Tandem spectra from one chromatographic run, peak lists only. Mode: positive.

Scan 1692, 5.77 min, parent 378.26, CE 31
378.35 / 7, 360.94 / 100, 360.28 / 19, 359.33 / 9, 347.26 / 7, 346.19 / 18, 345.09 / 8, 331.34 / 3, 288.90 / 30, 261.29 / 7, 260.65 / 6, 225.40 / 4, 224.72 / 6, 216.66 / 23, 215.76 / 5, 189.09 / 6, 180.94 / 11, 144.99 / 15, 144.35 / 4

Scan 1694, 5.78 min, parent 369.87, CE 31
365.19 / 45, 363.13 / 57, 351.16 / 42, 349.20 / 13, 341.13 / 19, 339.22 / 14, 337.08 / 10, 323.22 / 9, 311.21 / 12, 306.32 / 10, 305.25 / 100, 303.28 / 45, 301.26 / 28, 299.21 / 13, 287.28 / 11, 285.19 / 14, 283.25 / 10, 273.05 / 10, 271.06 / 11, 269.19 / 10, 259.18 / 9, 231.14 / 9

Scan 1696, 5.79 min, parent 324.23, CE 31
307.21 / 100, 289.27 / 10, 271.31 / 8, 223.17 / 4, 193.20 / 3, 179.17 / 3, 165.07 / 4

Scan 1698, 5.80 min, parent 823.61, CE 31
764.52 / 100, 640.75 / 3

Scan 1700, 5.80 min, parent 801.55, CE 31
783.56 / 100, 723.08 / 4

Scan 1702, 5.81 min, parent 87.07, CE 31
69.15 / 59, 57.15 / 10, 55.08 / 100

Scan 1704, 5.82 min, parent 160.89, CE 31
143.10 / 6, 129.02 / 100, 128.15 / 5

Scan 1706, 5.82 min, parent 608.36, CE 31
591.17 / 100, 590.07 / 22, 575.53 / 4, 559.38 / 10

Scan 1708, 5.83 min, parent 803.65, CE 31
785.71 / 5, 784.58 / 34, 783.51 / 100, 742.45 / 4

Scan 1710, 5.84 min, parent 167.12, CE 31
152.92 / 4, 149.14 / 10, 134.94 / 100, 121.16 / 5, 120.09 / 20

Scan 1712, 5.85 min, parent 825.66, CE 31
766.62 / 13, 765.52 / 52, 764.58 / 100

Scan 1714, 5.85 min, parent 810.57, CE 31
793.18 / 85, 777.53 / 8, 750.56 / 40, 749.53 / 100, 721.17 / 8, 720.34 / 10, 698.51 / 7, 649.07 / 19, 648.27 / 9, 625.61 / 9, 577.09 / 22, 576.18 / 10, 553.22 / 7, 552.25 / 40, 551.24 / 14, 504.99 / 47, 503.95 / 10, 432.96 / 43, 432.14 / 19, 360.81 / 43, 289.06 / 80, 288.39 / 20

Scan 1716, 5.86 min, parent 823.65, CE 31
765.57 / 7, 764.50 / 100, 640.60 / 3

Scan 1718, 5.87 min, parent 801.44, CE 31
784.64 / 5, 783.51 / 100, 782.14 / 6, 768.41 / 4, 740.79 / 4, 727.56 / 3, 724.39 / 8

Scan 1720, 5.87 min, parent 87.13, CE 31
69.14 / 70, 57.15 / 9, 55.09 / 100

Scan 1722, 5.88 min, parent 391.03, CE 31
375.04 / 7, 373.18 / 17, 372.22 / 18, 360.23 / 5, 359.27 / 17, 349.35 / 3, 343.50 / 3, 334.35 / 4, 333.26 / 4, 331.41 / 9, 328.27 / 3, 327.33 / 4, 294.34 / 3, 279.04 / 34, 270.99 / 3, 260.30 / 17, 223.13 / 5, 186.85 / 3, 167.10 / 19, 149.10 / 100, 137.34 / 3

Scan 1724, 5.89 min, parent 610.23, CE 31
593.27 / 7, 592.25 / 100, 591.28 / 25, 560.35 / 5, 355.12 / 5, 327.28 / 34, 326.52 / 4

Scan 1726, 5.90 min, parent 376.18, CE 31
359.04 / 100

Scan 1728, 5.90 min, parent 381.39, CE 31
365.02 / 100, 363.32 / 49, 349.32 / 54, 348.51 / 29, 321.60 / 30, 294.96 / 42, 250.90 / 73, 221.18 / 30, 162.77 / 60

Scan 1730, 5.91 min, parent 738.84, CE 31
738.46 / 9, 721.96 / 9, 720.87 / 19, 719.72 / 27, 717.31 / 7, 706.64 / 15, 705.54 / 18, 696.35 / 14, 695.30 / 100, 691.36 / 8, 678.49 / 8, 677.61 / 12, 674.44 / 12, 665.48 / 8, 651.59 / 8, 597.56 / 17, 504.83 / 10, 473.32 / 15, 441.22 / 9, 347.32 / 8, 345.02 / 11, 288.87 / 10

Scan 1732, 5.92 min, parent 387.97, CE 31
388.33 / 20, 372.42 / 11, 371.25 / 100, 370.34 / 43, 369.31 / 83, 361.03 / 13, 360.18 / 10, 359.00 / 92, 357.21 / 15, 356.17 / 35, 355.09 / 58, 345.01 / 18, 342.82 / 28, 341.24 / 13, 338.70 / 14, 331.29 / 10, 328.12 / 10, 327.22 / 34, 326.28 / 13, 325.38 / 10, 296.41 / 15, 254.96 / 14

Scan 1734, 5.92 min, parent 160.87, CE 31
143.07 / 8, 142.07 / 4, 129.01 / 100, 128.08 / 6

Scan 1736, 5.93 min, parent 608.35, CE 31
591.33 / 100, 590.41 / 39, 589.24 / 8, 575.27 / 8, 559.38 / 13, 549.39 / 9, 337.31 / 22, 335.04 / 3, 315.25 / 6

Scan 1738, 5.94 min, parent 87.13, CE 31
69.15 / 67, 57.18 / 7, 55.10 / 100

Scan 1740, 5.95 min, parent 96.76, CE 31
80.02 / 36, 79.30 / 21, 68.94 / 100, 55.21 / 69

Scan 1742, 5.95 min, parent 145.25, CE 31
127.03 / 46, 103.14 / 5, 101.07 / 5, 86.08 / 7, 85.11 / 100

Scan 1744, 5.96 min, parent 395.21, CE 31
264.83 / 25, 264.03 / 4, 153.06 / 100

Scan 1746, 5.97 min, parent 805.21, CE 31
786.99 / 64, 785.88 / 87, 784.17 / 28, 775.59 / 25, 774.76 / 40, 772.97 / 100, 771.53 / 87, 761.85 / 54, 759.91 / 38, 757.59 / 36, 749.74 / 50, 745.27 / 39, 743.77 / 56, 739.17 / 42, 732.89 / 26, 730.88 / 26, 729.72 / 43, 721.35 / 34, 692.66 / 49, 650.89 / 72, 495.38 / 25, 479.11 / 27

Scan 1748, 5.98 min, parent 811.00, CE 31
417.35 / 100, 416.68 / 14

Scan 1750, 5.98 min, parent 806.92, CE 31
790.78 / 13, 788.23 / 33, 774.58 / 16, 773.05 / 16, 769.09 / 19, 767.53 / 12, 763.21 / 18, 762.43 / 14, 732.93 / 14, 729.47 / 12, 709.66 / 14, 704.59 / 13, 663.93 / 13, 649.43 / 18, 644.43 / 23, 643.27 / 23, 629.79 / 15, 626.89 / 30, 609.01 / 18, 497.51 / 13, 264.34 / 100, 262.40 / 13

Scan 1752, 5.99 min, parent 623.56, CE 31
587.30 / 4, 475.13 / 3, 427.36 / 3, 426.26 / 100, 370.76 / 4, 370.09 / 13, 314.04 / 5

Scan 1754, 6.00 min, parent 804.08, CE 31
784.45 / 40, 779.12 / 41, 774.44 / 49, 773.10 / 52, 771.80 / 72, 770.87 / 45, 760.13 / 63, 758.68 / 43, 742.84 / 29, 725.40 / 50, 724.71 / 35, 701.88 / 46, 688.79 / 36, 647.49 / 33, 646.76 / 53, 645.28 / 32, 642.99 / 53, 640.96 / 56, 607.16 / 35, 606.33 / 48, 605.29 / 100, 408.96 / 29

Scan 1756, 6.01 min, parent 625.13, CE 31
606.60 / 5, 428.24 / 18, 427.36 / 70, 426.38 / 100, 372.14 / 4, 371.30 / 12, 370.32 / 16, 315.94 / 3, 314.13 / 6

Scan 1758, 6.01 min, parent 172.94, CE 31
141.08 / 100

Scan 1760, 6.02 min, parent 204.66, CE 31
187.11 / 30, 186.08 / 21, 179.01 / 21, 177.08 / 5, 173.02 / 5, 171.92 / 7, 170.17 / 6, 169.32 / 6, 163.06 / 4, 161.03 / 100, 159.99 / 9, 84.15 / 8

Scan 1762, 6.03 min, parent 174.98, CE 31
143.03 / 100

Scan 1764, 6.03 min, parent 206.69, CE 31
192.13 / 8, 191.18 / 21, 189.11 / 25, 188.14 / 32, 179.08 / 16, 178.05 / 3, 177.06 / 11, 175.00 / 11, 173.98 / 100, 171.21 / 6, 170.33 / 5, 165.16 / 4, 164.18 / 3, 163.13 / 10, 162.08 / 6, 161.10 / 7, 151.12 / 8, 149.10 / 4, 147.15 / 5, 137.23 / 4, 133.11 / 4, 123.15 / 3

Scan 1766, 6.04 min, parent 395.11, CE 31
264.95 / 26, 264.20 / 10, 153.01 / 100

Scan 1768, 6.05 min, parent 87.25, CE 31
69.15 / 53, 57.15 / 9, 55.05 / 100

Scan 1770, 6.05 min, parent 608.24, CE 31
591.22 / 100, 590.52 / 18, 589.27 / 20, 588.62 / 3, 574.63 / 3, 573.43 / 7, 559.50 / 11

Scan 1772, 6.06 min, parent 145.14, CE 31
127.07 / 42, 103.09 / 5, 101.01 / 9, 86.10 / 6, 85.11 / 100

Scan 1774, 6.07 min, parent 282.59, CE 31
282.50 / 9, 268.90 / 6, 267.85 / 10, 266.92 / 7, 266.09 / 12, 265.12 / 100, 264.34 / 43, 255.11 / 6, 254.20 / 7, 251.04 / 47, 249.91 / 35, 247.16 / 11, 238.98 / 15, 238.01 / 9, 237.06 / 18, 236.12 / 14, 233.13 / 9, 224.68 / 6, 223.14 / 11, 222.12 / 6, 220.05 / 6, 153.07 / 34

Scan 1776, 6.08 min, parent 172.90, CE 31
141.06 / 100

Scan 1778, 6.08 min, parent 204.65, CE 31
188.09 / 4, 187.09 / 97, 186.09 / 100, 179.02 / 12, 177.02 / 4, 176.11 / 3, 173.02 / 6, 172.07 / 15, 170.09 / 23, 169.14 / 17, 161.00 / 68, 160.01 / 4, 159.08 / 4, 158.14 / 5, 154.05 / 3, 144.83 / 4, 60.12 / 5

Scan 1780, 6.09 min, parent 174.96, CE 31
143.07 / 100, 142.15 / 3

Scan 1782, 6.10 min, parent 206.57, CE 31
191.95 / 5, 191.18 / 32, 189.08 / 25, 188.05 / 34, 179.13 / 13, 178.15 / 4, 177.00 / 10, 174.98 / 10, 173.95 / 100, 171.17 / 9, 170.53 / 5, 163.11 / 6, 162.00 / 5, 160.98 / 8, 160.01 / 3, 151.09 / 6, 150.10 / 4, 145.19 / 3

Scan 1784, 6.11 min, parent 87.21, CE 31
69.13 / 60, 57.16 / 12, 55.09 / 100

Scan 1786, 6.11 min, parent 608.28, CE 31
591.22 / 100, 590.39 / 28, 589.34 / 20, 575.31 / 3, 573.62 / 3, 559.58 / 10, 340.61 / 3, 323.31 / 19

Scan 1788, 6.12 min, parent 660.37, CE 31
660.71 / 13, 650.64 / 11, 643.38 / 60, 642.39 / 62, 641.43 / 100, 629.35 / 32, 627.33 / 25, 625.37 / 20, 624.37 / 24, 615.35 / 17, 614.25 / 13, 599.74 / 14, 599.02 / 12, 597.67 / 11, 585.89 / 16, 550.25 / 13, 524.73 / 39, 421.35 / 15, 377.57 / 14, 375.51 / 11, 361.27 / 15, 339.30 / 70

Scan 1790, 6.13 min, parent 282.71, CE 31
267.02 / 6, 266.14 / 19, 265.15 / 100, 264.24 / 45, 255.18 / 14, 254.18 / 8, 253.10 / 10, 251.07 / 43, 250.09 / 32, 247.34 / 20, 239.02 / 17, 238.13 / 6, 237.10 / 7, 233.17 / 9, 226.10 / 6, 223.10 / 8, 220.21 / 7, 219.22 / 7, 209.20 / 10, 181.12 / 7, 176.92 / 7, 153.12 / 16

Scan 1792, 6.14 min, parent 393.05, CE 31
393.10 / 3, 378.95 / 59, 377.58 / 3, 375.41 / 4, 361.23 / 100, 347.27 / 11

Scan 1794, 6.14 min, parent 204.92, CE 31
188.04 / 6, 187.10 / 100, 186.10 / 41, 178.97 / 13, 177.13 / 5, 173.05 / 7, 172.10 / 6, 170.11 / 34, 169.22 / 12, 160.98 / 73, 159.13 / 4, 158.09 / 3, 154.19 / 4, 149.16 / 4, 84.19 / 7

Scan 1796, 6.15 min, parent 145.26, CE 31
127.14 / 43, 103.14 / 5, 101.06 / 5, 86.17 / 6, 85.11 / 100

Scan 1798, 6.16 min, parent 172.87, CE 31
140.98 / 100

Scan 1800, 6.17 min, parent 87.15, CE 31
69.09 / 57, 57.17 / 11, 55.11 / 100

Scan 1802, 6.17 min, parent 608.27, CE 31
591.24 / 100, 590.34 / 51, 589.34 / 22, 588.62 / 5, 575.26 / 4, 573.45 / 11, 559.57 / 12, 558.59 / 4, 337.27 / 4

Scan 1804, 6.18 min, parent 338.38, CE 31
322.24 / 4, 321.29 / 100, 304.25 / 4, 303.28 / 67, 282.31 / 5, 268.25 / 6, 254.32 / 7, 240.26 / 8, 226.21 / 7, 212.23 / 7, 205.28 / 3, 198.24 / 7, 191.22 / 3, 184.27 / 3, 177.25 / 4, 170.21 / 4, 163.21 / 6, 149.17 / 7, 142.19 / 3, 135.18 / 5, 125.18 / 3, 111.19 / 3

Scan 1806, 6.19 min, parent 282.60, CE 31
282.24 / 6, 268.43 / 6, 267.23 / 11, 266.21 / 5, 265.09 / 100, 264.25 / 33, 255.08 / 10, 254.36 / 8, 253.14 / 5, 251.11 / 43, 249.94 / 26, 247.33 / 20, 239.14 / 17, 237.05 / 32, 235.99 / 14, 232.60 / 8, 222.94 / 12, 207.08 / 7, 171.15 / 6, 163.11 / 6, 153.09 / 52, 149.18 / 6

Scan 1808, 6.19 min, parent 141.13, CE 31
141.12 / 5, 127.11 / 24, 123.17 / 4, 109.02 / 100, 97.00 / 14, 85.10 / 16, 84.11 / 51, 58.10 / 3

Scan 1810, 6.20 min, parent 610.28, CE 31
593.33 / 7, 592.28 / 100, 591.40 / 78, 574.58 / 5, 560.54 / 5, 559.69 / 3, 355.08 / 5

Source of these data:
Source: Rattus norvegicus
Mass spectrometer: Thermo Q Exactive Orbitrap
This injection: material: brain tissue; method: positive mode, reversed phase C18-PFP; chromatography: Reversed phase; ACE Excel 2 C18-PFP (100 x 2.1mm, 2um)
Title: Cocaine administration and withdrawal
Repository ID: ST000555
